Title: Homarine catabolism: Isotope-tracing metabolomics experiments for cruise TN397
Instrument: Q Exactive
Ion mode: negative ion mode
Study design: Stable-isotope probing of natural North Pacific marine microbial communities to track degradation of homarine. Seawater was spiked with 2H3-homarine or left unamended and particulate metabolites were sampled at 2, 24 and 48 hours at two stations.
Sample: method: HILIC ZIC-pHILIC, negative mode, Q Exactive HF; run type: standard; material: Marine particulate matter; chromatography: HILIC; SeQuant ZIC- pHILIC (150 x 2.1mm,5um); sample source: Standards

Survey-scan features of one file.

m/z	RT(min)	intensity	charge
146.0463	17.20	3.9e4	-
223.0737	17.20	3.8e4	-
178.0729	17.20	3.8e4	-
61.0270	17.23	7.9e4	-
102.9876	17.23	4.6e4	-
61.0098	17.25	6.4e4	-
149.0712	17.25	4.0e4	-
103.0291	17.25	3.8e4	-
147.0304	17.26	9.2e4	-
217.0729	17.26	5.3e4	-
207.9531	17.26	4.4e4	-
217.0844	17.26	3.8e4	-
137.0712	17.28	4.2e4	-
219.0886	17.29	4.9e4	-
190.0617	17.29	4.3e4	-
112.0029	17.29	3.9e4	-
109.0033	17.31	5.8e4	-
69.0163	17.31	4.6e4	-
66.0166	17.32	7.2e4	-
68.0243	17.32	7.1e4	-
61.0367	17.32	6.2e4	-
199.0734	17.32	5.3e4	-
108.0323	17.32	4.6e4	-
172.0704	17.32	4.4e4	-
227.0690	17.32	4.3e4	-
160.0703	17.32	4.2e4	-
182.0566	17.32	3.9e4	-
153.0298	17.34	4.2e4	-
210.0593	17.36	9.0e4	-
93.0195	17.36	7.8e4	-
207.0885	17.36	5.3e4	-
80.0107	17.36	4.2e4	-
123.0667	17.36	3.9e4	-
117.9277	17.37	1.4e5	-
194.9056	17.37	1.3e5	-
114.9331	17.37	9.2e4	-
156.9423	17.40	5.6e4	-
187.0814	17.42	5.4e4	-
155.0455	17.42	4.4e4	-
80.9158	17.43	5.1e4	-
132.0387	17.43	4.7e4	-
93.0195	17.45	5.9e4	-
112.0506	17.45	4.5e4	-
256.9468	17.46	4.7e4	-
219.0887	17.46	4.5e4	-
61.0016	17.48	1.7e5	-
107.0369	17.48	9.0e4	-
170.0466	17.48	5.5e4	-
61.0367	17.48	4.6e4	-
147.0556	17.48	4.5e4	-
112.9846	17.51	4.1e4	-
118.9259	17.51	3.9e4	-
61.0166	17.53	5.1e5	-
213.0892	17.53	8.2e4	-
199.0735	17.53	4.2e4	-
185.0463	17.53	4.2e4	-
61.0359	17.56	1.2e5	-
108.0323	17.56	4.7e4	-
199.0621	17.56	4.4e4	-
164.0571	17.56	4.2e4	-
141.0661	17.56	4.2e4	-
61.0169	17.57	4.2e5	-
152.0823	17.57	4.8e4	-
192.0775	17.57	4.8e4	-
103.0390	17.59	4.3e4	-
61.0053	17.60	3.8e4	-
112.0587	17.60	3.8e4	-
98.9658	17.66	7.9e4	-
157.0114	17.66	4.5e4	-
112.9362	17.68	2.6e5	-
61.0091	17.68	4.2e4	-
139.0616	17.68	4.1e4	-
263.9118	17.70	4.9e4	-
114.0551	17.71	5.2e4	-
61.0165	17.73	3.6e5	-
122.0349	17.76	4.6e5	1
255.1001	17.79	4.2e4	-
170.0466	17.82	5.4e4	-
222.9298	17.85	5.1e4	-
99.0553	17.87	5.3e4	-
205.1595	17.87	4.0e4	-
98.0237	17.88	3.7e5	-
61.0174	17.88	3.0e5	-
61.0034	17.88	9.5e4	-
112.0142	17.88	5.7e4	-
110.0370	17.88	3.8e4	-
168.0409	17.88	3.8e4	-
97.0396	17.90	4.6e5	-
61.0015	17.90	1.3e5	-
155.0454	17.90	4.9e4	-
272.9247	17.90	4.4e4	-
156.0407	17.90	4.4e4	-
217.0729	17.90	4.0e4	-
124.0588	17.90	3.8e4	-
130.0401	17.91	4.6e5	-
125.0711	17.91	5.7e4	-
137.0712	17.91	5.6e4	-
167.0569	17.91	4.6e4	-
153.0663	17.91	4.5e4	-
158.0546	17.91	4.1e4	-
100.9982	17.91	3.9e4	-
103.0291	17.91	3.9e4	-
218.1047	17.91	3.8e4	-
103.0390	17.93	4.9e4	-
207.0885	17.93	4.0e4	-
190.0618	17.93	3.8e4	-
61.0167	17.94	3.3e5	-
61.0367	17.94	4.9e4	-
232.0841	17.94	4.3e4	-
61.0269	17.96	7.2e4	-
119.0479	17.96	4.7e4	-
188.0938	17.96	4.2e4	-
227.0689	17.98	4.6e4	-
69.0163	17.98	4.5e4	-
141.0661	18.02	5.2e4	-
107.0241	18.04	5.0e5	-
96.0080	18.04	1.7e5	-
138.0301	18.04	1.4e5	-
200.0575	18.04	7.6e4	-
132.0387	18.04	6.3e4	-
203.0574	18.04	5.9e4	-
229.0844	18.04	5.8e4	-
112.0506	18.04	5.5e4	-
108.0323	18.04	5.0e4	-
102.0186	18.04	4.9e4	-
151.0700	18.04	4.4e4	-
226.0735	18.04	4.0e4	-
213.0892	18.05	6.2e4	-
168.0772	18.05	5.2e4	-
68.0243	18.05	4.6e4	-
206.0681	18.05	4.0e4	-
246.0999	18.05	4.0e4	-
164.9388	18.07	4.5e4	-
207.9531	18.08	5.4e4	-
218.0681	18.08	5.3e4	-
122.0544	18.08	4.0e4	-
131.0435	18.10	5.2e4	-
112.9845	18.10	4.6e4	-
93.0003	18.10	4.5e4	-
119.0435	18.12	3.8e4	-
61.0030	18.13	1.0e5	-
103.0390	18.13	5.2e4	-
99.0077	18.13	4.6e4	-
182.0466	18.16	4.8e4	-
136.0144	18.16	3.9e4	-
211.0735	18.19	5.8e4	-
96.0556	18.22	2.0e5	-
146.0715	18.22	1.8e5	-
156.0560	18.22	9.2e4	-
243.1001	18.22	5.5e4	-
147.0556	18.22	5.5e4	-
121.0033	18.22	4.9e4	-
112.0030	18.22	4.6e4	-
93.0196	18.22	4.3e4	-
61.0051	18.24	4.9e4	-
103.0291	18.24	4.6e4	-
164.0571	18.24	4.5e4	-
255.1003	18.24	4.5e4	-
69.0163	18.24	4.2e4	-
153.0661	18.24	4.0e4	-
83.0320	18.27	5.6e4	-
135.0384	18.27	5.0e4	-
109.0509	18.27	4.2e4	-
218.0680	18.27	3.8e4	-
61.0175	18.29	2.5e5	-
227.0679	18.32	4.0e4	-
139.0616	18.32	4.0e4	-
107.0240	18.33	4.4e5	-
84.0080	18.33	1.7e5	-
107.0369	18.33	9.4e4	-
132.0194	18.33	8.6e4	-
204.0887	18.33	6.5e4	-
185.0464	18.33	6.5e4	-
165.0411	18.33	5.7e4	-
61.0100	18.33	5.7e4	-
92.0131	18.33	5.0e4	-
242.1047	18.33	4.5e4	-
91.0120	18.33	4.5e4	-
237.0895	18.33	4.2e4	-
99.9247	18.35	5.5e4	-
168.0409	18.35	3.8e4	-
192.0775	18.35	3.8e4	-
222.9298	18.36	4.2e4	-
88.0393	18.36	4.1e4	-
187.0734	18.38	4.4e4	-
207.0885	18.39	4.6e4	-
112.0029	18.39	4.1e4	-
100.0393	18.41	1.5e5	-
112.0506	18.41	4.5e4	-
199.0735	18.43	5.5e4	-
85.0032	18.44	5.5e4	-
131.0435	18.44	4.0e4	-
112.9982	18.46	2.5e5	-
68.0243	18.46	1.2e5	-
214.0805	18.46	9.3e4	-
215.0740	18.46	9.2e4	-
61.0270	18.46	7.8e4	-
256.9468	18.46	5.2e4	-
188.0937	18.46	4.2e4	-
93.0195	18.47	1.1e5	-
